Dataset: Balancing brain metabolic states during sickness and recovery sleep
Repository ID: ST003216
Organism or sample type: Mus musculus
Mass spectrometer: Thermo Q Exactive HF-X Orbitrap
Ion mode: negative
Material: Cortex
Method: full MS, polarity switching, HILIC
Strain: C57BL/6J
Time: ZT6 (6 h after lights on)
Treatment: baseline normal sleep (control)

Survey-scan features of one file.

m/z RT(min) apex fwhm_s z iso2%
131.035 2.95 7.5e5 6 - -
201.124 2.95 7.4e5 3 - -
274.075 2.95 7.3e5 4 - -
308.163 2.95 7.3e5 4 - -
215.092 2.95 6.7e5 4 - -
122.072 2.95 6.4e5 4 - -
293.150 2.95 6.0e5 3 - -
451.090 2.95 5.9e5 7 - -
171.066 2.95 5.3e5 9 - -
201.077 2.95 5.2e5 3 - -
185.045 2.95 5.2e5 4 - -
464.278 2.95 5.2e5 4 - -
113.024 2.95 5.1e5 7 - -
251.104 2.95 5.0e5 7 - -
159.066 2.95 4.8e5 4 - -
187.062 2.95 4.6e5 11 - -
188.056 2.95 4.6e5 3 - -
185.082 2.95 4.4e5 6 - -
145.014 2.95 4.3e5 6 - -
273.091 2.95 4.3e5 3 - -
177.040 2.95 4.2e5 6 - -
187.098 2.95 4.1e5 6 - -
99.045 2.95 4.0e5 22 - -
227.104 2.95 3.7e5 4 - -
112.040 2.95 3.7e5 7 - -
127.040 2.95 3.6e5 12 - -
199.061 2.95 3.3e5 7 - -
159.030 2.95 3.3e5 7 - -
97.029 2.95 3.0e5 6 - -
231.135 2.95 2.8e5 8 - -
115.040 2.97 3.7e6 6 1 -
72.017 2.97 2.7e6 3 - -
187.109 2.97 2.3e6 3 - -
134.047 2.97 2.2e6 4 - -
111.009 2.97 2.1e6 4 - -
217.119 2.97 2.1e6 3 - -
311.654 2.97 1.4e6 3 - -
132.012 2.97 1.3e6 4 - -
143.071 2.97 1.3e6 4 - -
275.088 2.97 1.2e6 3 - -
111.020 2.97 1.2e6 4 - -
227.587 2.97 1.2e6 4 2 -
236.005 2.97 1.1e6 6 - -
137.035 2.97 1.1e6 4 - -
101.024 2.97 1.0e6 215 - -
71.009 2.97 9.8e5 3 - -
180.033 2.97 8.6e5 4 - -
771.931 2.97 8.2e5 4 2 -
145.050 2.97 8.2e5 7 - -
86.025 2.97 8.2e5 18 - -
770.924 2.97 6.6e5 4 2 -
258.146 2.97 6.3e5 3 - -
131.071 2.97 5.8e5 4 - -
248.592 2.97 4.9e5 3 - -
225.589 2.97 4.6e5 3 - -
233.103 2.97 4.6e5 3 - -
255.600 2.97 4.4e5 3 - -
322.078 2.97 4.3e5 4 - -
241.083 2.97 4.2e5 7 - -
113.061 2.97 3.7e5 8 - -
172.098 2.97 3.7e5 4 - -
145.087 2.97 3.6e5 6 - -
83.014 2.97 3.4e5 3 - -
456.181 2.97 3.4e5 6 - -
181.049 2.97 3.3e5 6 - -
155.071 2.97 3.1e5 6 - -
437.074 2.97 3.0e5 6 - -
152.534 2.98 3.1e6 6 2 -
130.051 2.98 1.4e6 7 - -
306.076 2.98 1.0e6 6 - -
151.051 2.98 6.4e5 4 - -
470.197 2.98 5.2e5 4 - -
103.999 2.98 2.9e5 11 - -
129.092 3.00 2.5e6 13 - -
138.020 3.02 3.4e6 27 - -
378.241 3.02 1.2e6 7 1 -
432.181 3.02 1.0e6 9 1 -
121.029 3.04 4.5e6 7 - -
143.108 3.04 3.4e6 4 - -
129.019 3.04 3.4e6 6 - -
76.970 3.04 5.2e5 47 - -
88.040 3.04 3.3e5 24 - -
93.034 3.10 4.5e6 60 - -
101.061 3.10 4.5e6 25 - -
129.092 3.10 2.7e6 4 - -
157.123 3.12 4.6e6 12 - -
138.019 3.12 3.5e6 11 - -
917.480 3.12 8.0e5 17 2 -
129.092 3.15 2.5e6 7 - -
89.039 3.17 5.3e5 7 - -
157.123 3.19 4.5e6 8 - -
221.030 3.19 3.6e5 17 - -
166.018 3.21 4.6e6 15 1 5
106.041 3.21 3.2e6 4 - -
96.969 3.21 1.8e6 31 - -
128.035 3.27 2.7e6 36 - -
129.092 3.27 2.6e6 15 - -
143.108 3.28 3.8e6 33 - -
138.019 3.28 3.6e6 7 - -
91.028 3.28 3.0e6 10 - -
157.123 3.30 4.6e6 12 - -
101.061 3.30 4.6e6 4 - -
187.042 3.30 2.4e6 3 - -
353.145 3.30 4.2e5 11 - -
115.076 3.32 4.5e6 3 - -
166.051 3.36 3.1e5 39 - -
84.009 3.38 1.2e6 21 - -
106.041 3.40 3.9e6 4 - -
73.029 3.40 2.5e6 18 - -
236.005 3.40 8.8e5 16 - -
219.175 3.42 3.9e6 99 - -
111.020 3.42 2.9e6 11 1 -
71.014 3.42 1.3e6 16 - -
121.029 3.43 4.4e6 22 - -
156.963 3.43 6.3e5 16 - -
273.076 3.45 7.7e5 11 - -
89.269 3.51 1.3e6 13 - -
109.041 3.51 1.2e6 6 - -
75.045 3.53 3.1e5 17 - -
83.025 3.55 7.1e5 10 - -
90.026 3.55 3.1e5 8 - -
87.009 3.57 3.0e6 31 - -
289.037 3.57 5.4e5 12 - -
128.035 3.58 2.8e6 6 - -
186.045 3.58 2.6e6 15 - -
88.780 3.58 1.3e6 13 - -
89.027 3.60 3.9e6 4 - -
288.986 3.60 4.6e5 8 - -
129.019 3.62 3.2e6 12 - -
178.018 3.62 1.8e6 10 - -
270.975 3.62 3.7e5 9 - -
101.061 3.70 4.6e6 26 - -
223.119 3.70 3.7e5 12 - -
129.019 3.72 4.0e6 7 - -
87.045 3.72 3.9e6 8 - -
128.035 3.72 2.6e6 9 - -
103.040 3.72 1.3e6 7 - -
132.057 3.73 4.4e6 5 - -
121.052 3.73 4.1e6 5 - -
143.108 3.73 3.6e6 10 - -
163.062 3.73 3.2e6 5 - -
134.047 3.73 3.2e6 6 - -
148.051 3.73 2.9e6 5 - -
145.052 3.73 2.7e6 5 - -
136.051 3.73 2.4e6 5 - -
131.036 3.73 2.4e6 7 - -
221.012 3.73 2.1e6 7 - -
134.036 3.73 2.1e6 5 - -
82.041 3.73 2.0e6 5 - -
122.036 3.73 2.0e6 5 - -
133.052 3.73 1.9e6 5 - -
83.025 3.73 1.9e6 5 - -
92.025 3.73 1.6e6 5 - -
120.057 3.73 1.6e6 3 - -
150.067 3.73 1.6e6 6 - -
175.062 3.73 1.5e6 7 - -
147.067 3.73 1.5e6 6 - -
157.052 3.73 1.5e6 7 - -
124.051 3.73 1.4e6 5 - -
159.067 3.73 1.3e6 5 - -
123.056 3.73 1.2e6 5 - -
149.047 3.73 1.2e6 7 - -
110.036 3.73 1.1e6 5 - -
118.041 3.73 1.1e6 6 - -
162.067 3.73 1.1e6 7 - -
130.041 3.73 1.1e6 6 - -
105.046 3.73 9.0e5 5 - -
138.067 3.73 8.5e5 5 - -
160.062 3.73 8.3e5 5 - -
126.031 3.73 7.8e5 48 - -
161.046 3.73 7.8e5 5 - -
173.083 3.73 7.2e5 7 - -
125.035 3.73 7.0e5 6 - -
137.035 3.73 6.8e5 5 - -
121.041 3.73 6.7e5 6 - -
146.072 3.73 6.0e5 8 - -
81.046 3.73 5.9e5 5 - -
173.046 3.73 5.9e5 5 - -
97.041 3.73 5.9e5 5 - -
187.062 3.73 5.8e5 8 - -
144.057 3.73 5.7e5 8 - -
98.025 3.73 5.3e5 15 - -
201.078 3.73 4.3e5 5 - -
113.036 3.73 4.2e5 5 - -
164.083 3.73 4.1e5 6 - -
185.082 3.73 3.4e5 5 - -
127.051 3.73 3.4e5 7 - -
82.030 3.73 3.3e5 5 - -
123.020 3.73 3.3e5 9 - -
147.030 3.73 3.2e5 19 - -
99.020 3.73 3.1e5 5 - -
112.015 3.73 3.0e5 6 - -
159.031 3.73 3.0e5 6 - -
114.019 3.73 2.9e5 5 - -
191.020 3.77 3.6e6 34 - -
125.024 3.77 5.4e5 14 - -
128.035 3.79 2.7e6 5 - -
103.040 3.79 2.0e6 5 1 -
101.061 3.81 4.7e6 6 - -
129.019 3.81 4.3e6 5 - -
129.092 3.81 2.7e6 9 - -
73.029 3.81 2.5e6 12 - -
96.970 3.83 1.9e6 27 - -
166.994 3.87 1.3e6 9 1 -
85.029 3.87 1.3e6 66 - -
239.044 3.87 7.5e5 14 1 -
372.970 3.87 4.7e5 44 - -
84.009 3.88 1.3e6 36 - -
89.018 3.88 6.6e5 5 - -
91.030 3.88 4.3e5 5 - -
89.031 3.90 3.0e5 9 - -
121.029 3.92 4.6e6 10 - -
73.029 3.92 2.6e6 11 - -
76.970 3.92 5.8e5 16 - -
143.108 3.94 3.8e6 12 - -
129.092 3.96 2.8e6 11 - -
169.017 3.96 1.0e6 11 - -
112.986 3.96 7.5e5 10 - -
138.020 3.98 3.8e6 12 - -
106.041 3.98 3.2e6 3 - -
417.117 3.98 5.7e5 12 1 -
166.994 4.00 1.3e6 16 - -
448.040 4.00 7.0e5 24 - -
134.034 4.00 5.1e5 9 - -
121.029 4.02 4.7e6 4 - -
143.108 4.02 4.1e6 19 - -
255.233 4.02 3.6e6 9 - -
129.092 4.02 2.8e6 7 - -
117.056 4.02 2.8e5 159 - -
477.177 4.03 8.7e5 20 1 -
533.186 4.05 2.0e6 12 1 3
288.071 4.05 4.5e5 23 - -
138.020 4.07 3.9e6 16 - -
541.172 4.07 1.8e6 13 1 -
135.044 4.07 1.5e6 15 1 -
540.176 4.07 3.9e5 16 - -
93.034 4.09 4.4e6 19 - -
132.057 4.09 3.9e6 4 - -
109.041 4.09 3.4e6 4 - -
121.052 4.09 3.2e6 6 - -
145.052 4.09 2.8e6 6 - -
163.062 4.09 2.3e6 7 - -
148.052 4.09 2.1e6 6 - -
82.041 4.09 1.8e6 4 - -
83.025 4.09 1.7e6 4 - -
122.036 4.09 1.4e6 6 - -
131.036 4.09 1.3e6 8 - -
133.052 4.09 1.3e6 6 - -
150.067 4.09 1.3e6 6 - -
91.030 4.09 1.2e6 3 - -
92.025 4.09 1.2e6 4 1 -
124.052 4.09 1.1e6 4 - -
147.067 4.09 1.1e6 6 - -
108.020 4.09 9.5e5 8 - -
120.057 4.09 9.0e5 4 - -
162.067 4.09 8.7e5 7 - -
118.041 4.09 8.5e5 7 - -
189.078 4.09 8.0e5 9 - -
138.067 4.09 7.8e5 6 - -
110.036 4.09 7.2e5 4 - -
149.047 4.09 7.0e5 7 - -
130.041 4.09 6.7e5 10 - -
81.046 4.09 5.4e5 4 - -
68.014 4.09 5.4e5 4 - -
105.046 4.09 5.2e5 6 - -
97.041 4.09 4.7e5 4 - -
152.046 4.09 4.3e5 8 - -
172.063 4.09 4.3e5 11 - -
144.057 4.09 4.3e5 9 - -
173.046 4.09 4.2e5 4 - -
113.036 4.09 3.6e5 4 - -
125.036 4.09 3.5e5 6 - -
201.078 4.09 3.3e5 6 - -
164.083 4.09 3.2e5 6 - -
108.057 4.09 3.0e5 7 - -
112.040 4.09 3.0e5 184 - -
218.103 4.09 2.9e5 6 - -
466.102 4.11 7.0e5 19 - -
140.986 4.11 6.2e5 10 - -
76.970 4.11 5.9e5 9 - -
129.092 4.13 2.7e6 6 - -
73.029 4.13 2.4e6 18 - -
152.002 4.13 9.8e5 11 - -
109.041 4.20 1.0e6 11 - -
132.057 4.20 5.7e5 10 - -
120.057 4.20 4.4e5 10 - -
136.051 4.20 3.2e5 11 - -
112.052 4.22 1.4e6 10 - -
76.970 4.24 5.6e5 6 - -
91.040 4.26 1.4e6 6 - -
116.035 4.26 3.1e5 15 - -
163.062 4.26 2.8e5 5 - -
135.066 4.28 1.5e6 6 - -
166.994 4.28 1.4e6 5 - -
84.009 4.28 1.2e6 8 - -
294.993 4.28 6.6e5 46 - -
121.029 4.30 4.5e6 9 - -
94.981 4.30 2.9e5 6 - -
112.052 4.32 2.3e6 7 - -
235.039 4.32 2.8e5 15 - -
101.061 4.34 4.7e6 12 - -
166.993 4.34 1.3e6 7 - -
315.085 4.34 7.1e5 15 1 -
115.040 4.35 1.0e6 43 - -
285.074 4.35 7.8e5 17 1 -
255.233 4.39 3.4e6 30 - -
112.051 4.39 2.2e6 6 1 -
95.980 4.39 7.2e5 151 - -
107.036 4.41 3.2e6 5 - -
109.041 4.41 2.7e6 5 - -
132.057 4.41 1.8e6 5 - -
121.052 4.41 1.7e6 5 - -
163.062 4.41 1.6e6 7 - -
83.025 4.41 1.5e6 6 - -
148.051 4.41 1.3e6 5 - -
145.052 4.41 1.2e6 6 - -
136.051 4.41 1.2e6 5 - -
91.030 4.41 1.2e6 5 - -
134.036 4.41 1.0e6 5 - -
93.001 4.41 1.0e6 95 - -
122.036 4.41 9.6e5 5 - -
124.051 4.41 9.3e5 5 - -
82.041 4.41 9.3e5 5 - -
120.057 4.41 9.1e5 5 - -
92.025 4.41 8.6e5 5 - -
133.052 4.41 8.5e5 5 - -
150.067 4.41 7.3e5 5 - -
110.036 4.41 7.1e5 5 - -
175.062 4.41 7.0e5 8 - -
177.078 4.41 6.6e5 6 - -
138.067 4.41 6.3e5 5 - -
130.041 4.41 5.8e5 5 - -
157.052 4.41 5.6e5 6 - -
162.067 4.41 5.2e5 6 - -
95.025 4.41 5.1e5 5 - -
105.046 4.41 4.8e5 5 - -
118.041 4.41 4.8e5 5 - -
108.020 4.41 4.8e5 7 - -
111.056 4.41 4.8e5 5 - -
107.025 4.41 4.4e5 3 - -
81.046 4.41 4.3e5 5 - -
161.046 4.41 3.8e5 5 - -
134.072 4.41 3.7e5 7 - -
121.041 4.41 3.7e5 6 - -
173.083 4.41 3.6e5 5 - -
125.036 4.41 3.6e5 5 - -
152.046 4.41 3.4e5 3 - -
97.041 4.41 3.4e5 5 - -
146.072 4.41 3.4e5 3 - -
86.025 4.41 3.2e5 62 - -
187.062 4.41 2.9e5 5 - -
71.014 4.45 1.0e6 26 - -
92.043 4.45 4.8e5 15 - -
72.993 4.45 4.6e5 18 - -
96.969 4.47 1.7e6 8 - -
155.010 4.49 5.8e5 15 - -
123.021 4.49 2.8e5 10 - -
124.991 4.50 4.4e6 5 - -
166.993 4.50 1.2e6 7 - -
239.040 4.52 1.2e6 20 - -
85.029 4.54 2.0e6 15 - -
96.969 4.56 1.8e6 21 - -
106.041 4.56 1.1e6 4 - -
126.987 4.56 1.0e6 4 - -
335.079 4.56 6.4e5 23 - -
181.072 4.56 3.9e5 15 - -
354.140 4.56 3.6e5 19 - -
238.043 4.56 3.3e5 23 - -
279.125 4.58 4.2e6 13 1 -
143.108 4.58 3.8e6 21 - -
278.129 4.58 8.6e5 13 - -
112.986 4.58 8.5e5 10 - -
135.053 4.58 7.7e5 7 - -
76.970 4.58 5.9e5 51 - -
94.990 4.58 3.4e5 36 - -
177.022 4.58 3.2e5 16 - -
423.185 4.58 3.2e5 11 - -
166.993 4.60 1.3e6 6 - -
179.056 4.60 9.4e5 29 1 -
311.169 4.60 5.0e5 140 - -
126.995 4.62 2.9e5 6 - -
93.034 4.64 4.6e6 24 - -
69.035 4.64 1.3e6 16 - -
171.139 4.65 2.0e6 418 - -
134.049 4.65 1.5e6 18 - -
125.995 4.65 9.5e5 16 - -
253.129 4.65 4.9e5 18 1 -
161.063 4.65 3.8e5 23 - -
125.002 4.65 3.4e5 8 - -
125.991 4.65 3.4e5 17 - -
147.030 4.65 3.3e5 32 - -
174.041 4.67 2.4e6 77 - -
124.993 4.67 8.8e5 4 - -
135.079 4.67 7.1e5 6 - -
79.957 4.67 5.1e5 11 - -
96.977 4.67 4.2e5 9 - -
124.994 4.67 3.6e5 6 - -
85.029 4.69 2.0e6 8 1 3
107.036 4.69 8.5e5 4 - -
132.057 4.69 6.2e5 4 - -
